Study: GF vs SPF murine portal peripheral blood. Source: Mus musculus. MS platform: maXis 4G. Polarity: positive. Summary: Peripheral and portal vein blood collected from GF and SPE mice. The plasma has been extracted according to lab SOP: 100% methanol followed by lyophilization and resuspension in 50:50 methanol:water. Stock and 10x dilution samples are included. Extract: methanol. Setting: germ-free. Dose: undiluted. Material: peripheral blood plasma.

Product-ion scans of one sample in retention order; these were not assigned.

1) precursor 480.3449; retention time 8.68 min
mass/charge,norm. int.
480.3443,100
339.2907,8
338.2719,8
337.2003,9
240.0957,9
184.0755,44
181.0269,18
166.0648,8
104.1073,75
98.9840,6

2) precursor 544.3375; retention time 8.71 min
mass/charge,norm. int.
544.3371,80
542.3322,15
541.3262,13
507.4995,9
486.2690,11
485.2627,38
184.0736,100
146.9830,9
104.1073,36
86.0959,8

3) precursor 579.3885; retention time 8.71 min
mass/charge,norm. int.
561.3751,18
386.3490,24
385.3453,100
368.3435,14
367.3337,53
259.2046,22
184.0737,61
179.1809,26
141.0185,42
104.1044,21

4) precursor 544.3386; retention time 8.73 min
mass/charge,norm. int.
544.3384,84
529.1411,21
511.1369,11
507.4990,26
486.2646,16
485.2652,36
274.0858,15
184.0735,100
146.9812,17
104.1087,66

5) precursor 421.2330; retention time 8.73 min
mass/charge,norm. int.
421.2348,100
419.2445,8
419.1823,35
367.1910,8
367.0568,7
280.8494,8
278.1187,7
233.7816,8
221.0495,9
184.0731,11

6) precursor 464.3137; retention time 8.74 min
mass/charge,norm. int.
464.3130,100
454.7669,6
446.2975,14
411.2437,5
390.2794,20
371.2701,7
311.3153,7
310.3103,14
292.3029,22
225.0423,5

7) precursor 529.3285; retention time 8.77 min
mass/charge,norm. int.
529.3276,73
492.3398,9
474.2691,18
473.2656,67
471.2843,24
327.2896,19
184.0740,9
146.9824,15
104.1076,100
86.0977,15

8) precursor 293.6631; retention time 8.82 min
mass/charge,norm. int.
240.0999,65
210.9677,22
198.9685,25
184.0746,100
162.9474,30
135.9294,22
118.9248,24
112.9898,30
112.0137,20
86.0953,22

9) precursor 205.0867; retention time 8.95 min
mass/charge,norm. int.
188.0598,3
180.9518,8
150.0304,12
149.0227,100
146.0636,6
85.0302,9

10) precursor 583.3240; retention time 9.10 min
mass/charge,norm. int.
583.3234,16
565.3193,29
422.2855,8
421.2703,22
342.3116,17
341.3057,100
317.0645,23
267.2683,11
184.0741,38
155.0098,48

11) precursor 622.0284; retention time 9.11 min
mass/charge,norm. int.
622.0310,100
558.0024,5
540.0184,8
393.9741,5
342.3110,5
341.3080,10
331.9487,4
245.9377,6
227.9254,7
184.0744,13

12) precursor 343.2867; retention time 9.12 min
mass/charge,norm. int.
341.3058,23
341.2584,16
275.2036,12
265.2685,18
264.2714,62
184.0730,100
162.9472,12
125.0012,20
97.1066,13
86.0973,20

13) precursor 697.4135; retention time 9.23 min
mass/charge,norm. int.
697.4108,88
694.4825,5
693.4659,2
359.1682,3
204.0856,3
185.0721,2
184.0742,100
125.0001,22
104.1091,3
86.0970,4

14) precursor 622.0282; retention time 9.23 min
mass/charge,norm. int.
622.0280,100
540.0080,9
524.3626,5
477.9932,6
393.9699,5
329.9572,4
290.9279,6
268.9864,5
184.0739,17
104.1084,10

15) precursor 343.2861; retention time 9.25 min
mass/charge,norm. int.
341.3625,10
290.6925,10
265.2736,13
264.2693,94
185.0774,24
184.0725,100
176.9398,10
130.9621,10
125.0016,22
86.0970,14

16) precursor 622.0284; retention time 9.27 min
mass/charge,norm. int.
622.0288,100
540.0032,16
331.9566,4
288.9280,4
269.9409,5
248.9162,3
226.9133,4
212.9237,3
184.0753,11
133.0865,4

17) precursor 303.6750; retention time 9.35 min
mass/charge,norm. int.
300.1699,35
299.6823,92
291.6790,54
291.1779,100
261.1355,68
170.9182,34
162.9499,47
154.9395,44
112.9831,39
104.1097,72

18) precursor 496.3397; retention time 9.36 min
mass/charge,norm. int.
496.3361,91
485.3124,7
484.3036,8
478.3284,9
371.2629,6
355.3174,37
185.0779,32
184.0744,100
104.1074,56
86.0962,6

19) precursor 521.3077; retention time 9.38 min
mass/charge,norm. int.
521.3084,13
506.3638,5
341.3036,4
258.1073,2
185.0775,5
184.0742,100
166.0632,2
125.0001,12
104.1080,38
86.0985,7

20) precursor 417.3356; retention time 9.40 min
mass/charge,norm. int.
417.3398,100
380.1269,10
371.2639,13
369.6766,12
366.7695,10
335.1700,15
271.2118,12
184.0724,10
162.9446,10
109.0635,15

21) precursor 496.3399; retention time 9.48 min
mass/charge,norm. int.
496.3394,100
494.3861,10
479.3487,12
478.3307,25
356.3247,19
355.3210,86
184.0756,68
125.0006,17
104.1071,15
86.0975,8

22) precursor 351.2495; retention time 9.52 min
mass/charge,norm. int.
351.2518,20
343.2855,8
264.2690,38
256.2588,4
239.2381,5
201.0301,5
185.0779,12
184.0736,100
125.0010,6
86.0969,6

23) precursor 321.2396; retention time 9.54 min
mass/charge,norm. int.
321.2395,100
319.2614,4
319.2158,6
319.1816,4
279.8905,12
218.1024,4
191.0626,6
188.9087,5
164.0811,6
95.0890,14

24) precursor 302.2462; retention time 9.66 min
mass/charge,norm. int.
302.2465,100
291.1832,12
282.2753,9
242.1992,8
240.0882,9
239.0300,7
231.0933,9
209.1189,8
193.9637,8
138.9841,8

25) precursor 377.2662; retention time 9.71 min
mass/charge,norm. int.
377.2659,100
328.1367,4
280.2651,7
264.2696,12
262.2487,5
253.0571,4
251.0817,4
205.0852,4
155.1078,3
100.0774,4

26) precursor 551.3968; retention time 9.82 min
mass/charge,norm. int.
375.2602,6
374.7586,31
374.2584,47
337.2051,10
185.0798,5
184.0741,100
131.0033,9
125.0008,7
104.1068,6
86.0962,5

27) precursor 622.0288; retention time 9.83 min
mass/charge,norm. int.
622.0298,100
620.3947,5
539.9997,11
475.9940,6
472.8174,5
455.9857,6
393.9707,6
341.1829,24
269.9380,5
212.9162,6

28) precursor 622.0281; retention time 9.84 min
mass/charge,norm. int.
622.0282,100
619.4306,5
558.0190,4
540.0010,6
342.1896,3
341.1790,33
339.3720,3
229.9260,3
197.1213,3
184.0750,5

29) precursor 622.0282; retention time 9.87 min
mass/charge,norm. int.
622.0253,100
540.0059,14
477.9899,8
393.9706,5
345.1460,6
342.1844,6
341.1829,12
331.9549,10
228.9118,5
227.9270,5

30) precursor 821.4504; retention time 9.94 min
mass/charge,norm. int.
819.5913,12
818.5808,18
804.4394,5
803.4403,11
787.4481,7
786.4324,20
785.4303,36
581.2407,13
297.1234,19
184.0743,100

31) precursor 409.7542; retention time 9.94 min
mass/charge,norm. int.
409.7565,12
363.2173,12
359.1878,11
345.2088,28
342.1880,16
341.1782,100
337.2039,13
184.0764,29
180.9604,10
86.0973,15

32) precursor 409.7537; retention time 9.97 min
mass/charge,norm. int.
363.2207,9
345.2141,11
342.1852,28
341.1803,100
337.2126,21
184.0733,22
163.0174,12
125.0017,12
86.0980,23
81.0717,13

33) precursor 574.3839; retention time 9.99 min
mass/charge,norm. int.
574.3813,100
572.3871,4
571.3687,5
516.3140,20
515.3107,44
478.3283,7
369.3441,8
184.0755,24
146.9827,13
104.1078,48

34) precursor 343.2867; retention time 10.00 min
mass/charge,norm. int.
303.1140,11
283.7766,10
264.2706,30
256.0274,12
256.0064,16
237.9975,10
184.0743,100
181.0816,11
137.0549,14
135.1164,17

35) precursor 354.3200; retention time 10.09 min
mass/charge,norm. int.
354.3204,18
332.3070,17
331.3010,64
265.2723,9
264.2689,100
185.0744,9
184.0754,71
113.0747,11
95.0186,15
85.0976,10

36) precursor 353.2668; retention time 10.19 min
mass/charge,norm. int.
353.2682,100
351.2260,45
351.1742,8
331.2990,21
313.2946,8
265.2779,6
264.2687,33
256.2643,6
185.0745,8
184.0742,49

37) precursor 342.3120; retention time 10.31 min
mass/charge,norm. int.
283.2824,19
282.2789,100
265.2541,14
247.2411,9
142.1237,5
139.1125,5
128.1064,7
111.1179,7
95.0875,7
83.0870,7

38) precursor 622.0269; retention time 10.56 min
mass/charge,norm. int.
622.0297,100
540.0177,10
349.9622,5
331.9497,5
289.9389,6
285.9557,6
244.9221,5
228.9053,5
184.0762,5
101.0620,5

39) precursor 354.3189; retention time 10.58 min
mass/charge,norm. int.
354.3176,27
332.3044,28
331.3044,100
313.2923,54
265.2745,18
264.2686,28
184.0760,27
115.0626,14
113.0785,14
77.0071,15

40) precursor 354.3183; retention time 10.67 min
mass/charge,norm. int.
354.3203,59
332.3076,51
331.3003,100
313.2961,56
264.2681,36
184.0758,79
129.0737,22
110.1056,17
99.0616,29
77.0053,42

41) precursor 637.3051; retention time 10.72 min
mass/charge,norm. int.
637.3044,100
582.2450,13
581.2425,58
526.1851,6
525.1837,24
469.1179,6
393.0831,21
337.0232,39
239.0488,6
147.1182,11

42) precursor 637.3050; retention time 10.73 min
mass/charge,norm. int.
637.3065,100
582.2447,14
581.2420,45
526.1815,5
525.1791,16
469.1216,5
393.0871,17
337.0232,23
227.0470,3
147.1172,8

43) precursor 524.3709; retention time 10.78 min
mass/charge,norm. int.
524.3696,100
522.3035,10
521.3232,9
478.3250,9
406.7522,8
185.0784,7
184.0734,47
125.0002,15
106.0478,7
104.1096,28

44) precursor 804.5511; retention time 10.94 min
mass/charge,norm. int.
804.5520,53
745.4799,5
622.4873,5
621.4846,13
599.5021,7
185.0778,4
184.0738,100
146.9825,36
125.0009,9
86.0970,8

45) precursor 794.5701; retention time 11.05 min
mass/charge,norm. int.
794.5738,15
792.5822,4
791.5723,7
790.5654,5
186.0790,3
185.0761,7
184.0742,100
146.9832,3
125.0004,9
86.0970,2

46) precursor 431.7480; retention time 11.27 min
mass/charge,norm. int.
387.1639,24
225.0182,30
211.0290,33
184.0751,100
181.0262,30
174.9889,25
163.0165,36
140.9841,32
125.0005,60
86.0981,53

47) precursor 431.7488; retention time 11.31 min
mass/charge,norm. int.
383.1687,20
382.1720,33
275.0571,24
217.0392,21
191.0000,23
189.0062,46
184.0761,94
163.0171,62
124.9993,23
86.0977,100

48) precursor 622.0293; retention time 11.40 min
mass/charge,norm. int.
622.0294,100
558.0237,5
540.0016,10
477.9916,6
393.9657,6
331.9503,7
247.9316,5
243.9398,5
184.0754,7
125.9923,5

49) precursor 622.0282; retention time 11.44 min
mass/charge,norm. int.
622.0292,100
620.4589,6
539.9994,10
413.9813,6
393.9687,8
336.9455,5
274.9289,6
229.9181,5
191.9621,5
184.0751,10

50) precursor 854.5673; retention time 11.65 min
mass/charge,norm. int.
854.5664,100
797.5063,8
795.4915,13
673.5160,23
672.5061,14
671.5007,30
649.5168,11
184.0738,34
146.9826,47
86.0973,12

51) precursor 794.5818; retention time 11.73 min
mass/charge,norm. int.
794.5895,14
792.5899,11
186.0774,1
185.0759,7
184.0739,100
146.9825,1
125.0003,6
86.0975,4

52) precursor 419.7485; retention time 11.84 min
mass/charge,norm. int.
363.1630,23
361.1687,47
358.1699,25
229.0333,18
199.0066,18
189.0067,19
185.0763,21
184.0741,100
163.0146,30
86.0972,41

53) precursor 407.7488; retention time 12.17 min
mass/charge,norm. int.
339.1691,17
337.1667,100
335.1684,17
189.0032,33
185.0134,25
184.0724,36
182.9992,16
163.0166,59
125.0023,27
86.0974,48

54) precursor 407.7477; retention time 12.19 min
mass/charge,norm. int.
339.1682,55
337.1651,100
205.0166,21
190.9991,21
189.0062,43
185.0101,32
184.0739,84
181.0274,28
163.0163,71
86.0977,67

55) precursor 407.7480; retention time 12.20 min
mass/charge,norm. int.
407.7448,37
337.1672,100
335.1534,25
203.0245,31
189.0079,35
184.0738,75
163.0168,47
130.9998,24
125.0009,46
86.0976,88

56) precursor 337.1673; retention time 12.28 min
mass/charge,norm. int.
322.3273,31
250.2527,83
229.0438,44
221.0872,35
184.0735,100
170.1570,34
163.1514,33
142.1231,31
107.0892,32
86.0621,30

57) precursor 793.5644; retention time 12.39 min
mass/charge,norm. int.
791.5768,2
790.5701,3
653.5512,6
652.5379,18
651.5329,41
185.0782,8
184.0741,100
125.0005,6
95.0887,2
86.0981,3

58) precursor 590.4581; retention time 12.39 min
mass/charge,norm. int.
590.4572,100
588.5511,12
587.5472,35
406.2379,11
392.2201,12
378.2054,16
350.1767,12
308.1265,26
294.1099,16
293.1015,10

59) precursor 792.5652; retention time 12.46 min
mass/charge,norm. int.
789.6123,4
788.6076,10
652.5370,9
651.5350,17
649.5414,3
648.5316,6
186.0779,4
185.0773,10
184.0739,100
125.0007,8

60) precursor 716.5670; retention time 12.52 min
mass/charge,norm. int.
699.5605,9
698.5565,20
536.5103,16
518.4922,8
282.2784,7
265.2750,10
264.2694,64
252.2687,13
184.0737,100
125.0005,7

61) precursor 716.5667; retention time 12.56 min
mass/charge,norm. int.
699.5645,2
698.5590,3
536.5042,3
518.4926,2
265.2717,3
264.2700,10
185.0755,4
184.0745,100
125.0005,8
86.0983,2

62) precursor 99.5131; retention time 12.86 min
mass/charge,norm. int.
98.0057,42
97.0094,100
89.0017,5
88.0055,59
86.9940,7
79.0000,20

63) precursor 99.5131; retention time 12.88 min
mass/charge,norm. int.
98.0083,34
97.0084,67
88.9992,5
88.0050,100
79.0000,13

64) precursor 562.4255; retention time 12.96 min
mass/charge,norm. int.
562.4258,100
406.2396,8
378.2062,8
364.1890,8
350.1772,7
309.1310,6
308.1280,31
295.1213,9
294.1134,23
293.1036,6

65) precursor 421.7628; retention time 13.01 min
mass/charge,norm. int.
339.1634,36
338.1708,25
337.1659,100
191.0037,22
189.0061,27
185.0110,23
184.0753,42
174.9904,20
125.0009,31
86.0970,42

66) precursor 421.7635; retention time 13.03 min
mass/charge,norm. int.
421.7645,22
339.1635,24
338.1662,20
337.1671,100
225.0413,18
191.0033,15
184.0752,54
163.0174,25
124.9989,17
86.0971,25

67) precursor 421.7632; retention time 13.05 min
mass/charge,norm. int.
339.1601,35
338.1724,19
337.1691,100
335.1509,23
189.0060,30
185.0100,23
184.0738,43
174.9915,17
163.0151,41
86.0976,31

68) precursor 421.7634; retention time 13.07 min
mass/charge,norm. int.
421.7609,17
339.1630,36
338.1704,20
337.1679,100
199.0310,19
189.0052,20
184.0749,35
163.0146,38
125.0006,38
86.0985,42

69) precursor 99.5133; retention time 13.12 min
mass/charge,norm. int.
98.0080,28
97.0100,100
89.0034,16
88.0057,57
87.9852,2
83.9971,10
78.9998,9

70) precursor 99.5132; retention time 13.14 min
mass/charge,norm. int.
98.0082,44
97.0100,100
92.9488,3
89.0029,20
88.0047,71
84.9949,4
83.9953,8
79.9968,5
79.0012,10

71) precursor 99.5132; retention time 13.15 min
mass/charge,norm. int.
98.0074,27
97.0108,100
92.9864,2
89.0038,17
88.0051,57
84.9954,6
83.9977,4
79.9965,11
78.9989,15
75.9390,3

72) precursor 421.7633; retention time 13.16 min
mass/charge,norm. int.
421.7658,21
389.2563,32
339.1620,44
337.1682,91
189.0081,30
184.0730,100
174.9898,17
163.0165,44
125.0009,37
86.0975,60

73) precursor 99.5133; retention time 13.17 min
mass/charge,norm. int.
98.0073,30
97.0101,100
94.0002,6
93.0060,3
89.0025,40
88.0050,57
87.0558,3
84.9952,3
79.9971,10
78.9996,16

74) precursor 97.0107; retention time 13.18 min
mass/charge,norm. int.
97.0109,100
88.0059,28
85.0084,11
79.0061,10

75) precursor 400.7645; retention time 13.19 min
mass/charge,norm. int.
390.7591,14
390.2560,24
389.7594,26
389.2572,67
381.2513,16
380.7513,19
380.2511,40
371.2459,31
294.1581,17
184.0737,100

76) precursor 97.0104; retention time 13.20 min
mass/charge,norm. int.
97.0111,100
88.0040,20

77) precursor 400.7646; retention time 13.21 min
mass/charge,norm. int.
390.7575,11
390.2537,24
389.7570,25
389.2561,56
380.7555,14
380.2508,36
372.2460,11
371.2458,20
294.1606,16
184.0740,100

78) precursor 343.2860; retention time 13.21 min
mass/charge,norm. int.
265.2748,13
264.2704,54
256.2634,6
222.2238,3
185.0771,6
184.0740,100
124.9995,8
95.0863,3
86.0993,3
82.0641,6

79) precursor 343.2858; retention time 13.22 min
mass/charge,norm. int.
343.2830,4
265.2737,15
264.2679,67
256.2614,4
225.0937,4
185.0764,8
184.0740,100
125.0005,14
86.0984,4
82.0669,3

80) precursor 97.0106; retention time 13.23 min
mass/charge,norm. int.
97.0101,100
95.0595,12
94.0148,13
88.0062,30
85.0060,7
84.9449,9
76.0005,5

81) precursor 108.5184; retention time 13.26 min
mass/charge,norm. int.
107.0181,48
106.0155,29
103.0210,9
98.0155,100
97.0101,20
93.0018,7
88.0079,23
87.0099,8
84.0079,8
76.0047,8

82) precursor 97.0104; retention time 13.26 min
mass/charge,norm. int.
97.0098,98
94.0096,2
88.0050,100
83.9979,6

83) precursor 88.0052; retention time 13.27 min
mass/charge,norm. int.
88.0049,100
85.0098,63

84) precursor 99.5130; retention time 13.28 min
mass/charge,norm. int.
98.0083,40
97.0101,100
94.0018,2
93.0025,3
89.0029,16
88.0051,54
83.9970,4
79.9956,4
78.9998,16

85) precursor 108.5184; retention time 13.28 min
mass/charge,norm. int.
106.0147,45
98.0145,100
97.9520,13
97.0095,35
95.0133,18
94.0966,12
89.0022,22
88.0041,29
87.0042,13
78.9991,13

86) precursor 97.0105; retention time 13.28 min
mass/charge,norm. int.
97.0109,100
93.0049,7
88.0047,57
85.0051,7
79.0000,13

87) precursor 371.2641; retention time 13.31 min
mass/charge,norm. int.
371.2644,100
362.2599,19
264.2688,11
198.9694,9
180.9575,18
162.9482,22
136.9336,6
129.0580,6
124.0894,6
86.0990,6

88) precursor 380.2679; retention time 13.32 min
mass/charge,norm. int.
375.3767,15
371.2417,36
323.1427,17
270.0146,14
265.0020,17
264.2692,66
217.0828,15
184.0730,100
164.0791,20
136.9560,14

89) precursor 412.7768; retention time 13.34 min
mass/charge,norm. int.
380.7752,27
380.2689,52
372.2645,14
371.7669,42
371.2642,100
363.2194,17
345.2102,23
337.2056,67
319.1952,19
180.9587,18

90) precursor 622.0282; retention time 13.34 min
mass/charge,norm. int.
622.0302,100
558.0079,5
540.0042,17
477.9835,4
351.9592,4
300.9911,4
267.9437,5
245.9377,5
243.9340,4
210.9182,4

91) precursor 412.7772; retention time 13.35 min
mass/charge,norm. int.
380.7719,29
380.2691,49
371.7674,36
371.2648,100
363.2198,27
362.2601,18
345.2093,22
337.2063,65
319.1964,20
264.2681,16

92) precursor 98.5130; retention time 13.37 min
mass/charge,norm. int.
97.0110,83
96.0098,37
88.0061,44
87.0052,100
84.9996,8
82.9986,9
77.9976,17

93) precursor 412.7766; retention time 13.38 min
mass/charge,norm. int.
380.7711,32
380.2699,48
371.7644,37
371.2654,100
363.2183,21
345.2121,23
337.2057,60
319.1934,21
162.9465,16
86.0972,29

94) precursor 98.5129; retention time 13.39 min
mass/charge,norm. int.
97.0106,83
96.0110,83
90.0060,7
88.0062,36
87.1066,11
87.0059,100
81.9630,10
79.0014,17
78.0004,9
76.8819,5

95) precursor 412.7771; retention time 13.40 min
mass/charge,norm. int.
412.7819,17
380.7709,37
380.2695,52
371.7661,32
371.2642,100
345.2085,26
337.2055,59
319.1950,20
180.9582,19
162.9469,20

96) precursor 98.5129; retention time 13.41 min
mass/charge,norm. int.
97.0098,21
96.0099,71
95.9866,1
88.0048,9
87.0051,100
86.0115,2
82.9979,3
79.0019,3
77.9998,13
77.0018,3

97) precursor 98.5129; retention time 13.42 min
mass/charge,norm. int.
97.0094,13
96.0105,100
95.0120,3
90.9492,3
88.0229,5
88.0050,22
87.0052,89
82.9969,6
78.9998,4
77.9998,16

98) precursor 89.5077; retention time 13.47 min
mass/charge,norm. int.
88.0052,4
87.0049,100
86.0066,3
82.9972,5
79.0002,2
77.9998,19

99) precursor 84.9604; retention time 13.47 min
mass/charge,norm. int.
84.9608,100
83.0140,27
80.7282,5
79.0145,11

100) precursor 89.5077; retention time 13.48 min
mass/charge,norm. int.
88.0051,2
87.0050,100
86.0067,4
82.9975,3
79.0000,1
77.9998,18

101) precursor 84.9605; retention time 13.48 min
mass/charge,norm. int.
84.9611,100
78.9982,7

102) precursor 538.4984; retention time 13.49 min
mass/charge,norm. int.
527.3362,14
507.4999,54
498.9872,21
498.4866,100
493.1361,24
484.1768,15
375.0621,16
355.8603,16
270.9136,17
84.9609,15

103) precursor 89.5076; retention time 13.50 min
mass/charge,norm. int.
88.0051,3
87.0050,100
86.0076,3
82.9975,4
81.9385,1
79.0008,1
77.9998,16
77.0019,1

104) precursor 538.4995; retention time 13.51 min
mass/charge,norm. int.
507.9955,34
507.4910,100
498.4865,45
454.9331,27
454.7870,26
451.4915,41
386.4707,33
321.9338,27
236.9566,36
229.9211,46

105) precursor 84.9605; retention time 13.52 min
mass/charge,norm. int.
84.9598,100

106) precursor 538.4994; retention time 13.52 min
mass/charge,norm. int.
514.1418,13
510.0083,14
508.0050,15
507.4971,100
498.9936,17
498.4888,67
403.8268,15
391.9267,19
229.8908,13
219.8647,14

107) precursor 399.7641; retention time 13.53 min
mass/charge,norm. int.
388.7588,52
388.2554,100
380.2505,35
379.7476,36
379.2493,87
370.7452,37
337.2083,51
264.2703,31
237.9929,35
184.0738,49

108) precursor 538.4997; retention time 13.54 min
mass/charge,norm. int.
508.0004,20
507.4964,100
498.9884,25
498.6580,14
498.4976,61
480.9913,14
442.4847,16
436.4579,13
386.4759,17
273.9960,13

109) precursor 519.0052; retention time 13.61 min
mass/charge,norm. int.
507.4977,39
498.4961,100
486.7527,30
465.3335,24
456.7998,29
455.7618,24
455.6999,24
451.5000,31
425.4866,29
166.0356,29

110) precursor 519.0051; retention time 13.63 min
mass/charge,norm. int.
516.9969,16
516.5050,17
507.4991,100
498.9918,17
498.4936,49
442.4864,18
357.8997,17
355.4064,16
256.9641,17
247.9347,18

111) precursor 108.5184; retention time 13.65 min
mass/charge,norm. int.
105.0177,5
99.9486,5
98.0150,4
96.0099,66
95.0131,18
87.0056,100
86.0070,22
85.0074,3
82.9970,9
77.9995,15

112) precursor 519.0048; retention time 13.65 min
mass/charge,norm. int.
508.0063,24
507.4972,100
498.4911,92
475.2741,25
472.6978,26
463.8128,22
453.0472,24
450.8054,23
420.8719,22
247.9361,29

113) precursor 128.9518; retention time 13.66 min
mass/charge,norm. int.
128.9520,100
122.9538,4
118.9667,7
118.9398,4
108.0306,4
106.0283,4
100.9914,12
97.0240,5
88.9715,10
84.0431,4

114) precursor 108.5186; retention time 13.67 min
mass/charge,norm. int.
105.0148,4
98.0196,5
97.0003,3
96.0103,53
95.0125,12
88.0067,3
87.0053,100
86.0070,6
79.9437,3
78.0001,9

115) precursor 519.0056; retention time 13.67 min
mass/charge,norm. int.
509.9999,21
507.4857,34
498.9985,51
498.4958,100
453.9434,25
451.4827,19
440.8049,18
366.9162,22
362.8988,18
299.0573,19

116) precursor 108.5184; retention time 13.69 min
mass/charge,norm. int.
105.0164,5
99.9479,7
98.0167,6
96.0102,61
95.0111,8
89.9420,3
87.0054,100
86.0064,6
82.9975,6
78.0000,13

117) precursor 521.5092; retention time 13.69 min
mass/charge,norm. int.
516.5016,33
507.4965,100
498.9962,19
498.4901,75
451.4969,32
448.1731,16
425.7747,17
388.7957,16
347.9365,15
264.9310,17

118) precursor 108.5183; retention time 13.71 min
mass/charge,norm. int.
105.0155,9
98.0236,3
97.0145,2
96.0101,81
95.0127,6
94.0119,2
87.0051,100
86.0080,13
82.9986,3
77.9998,20
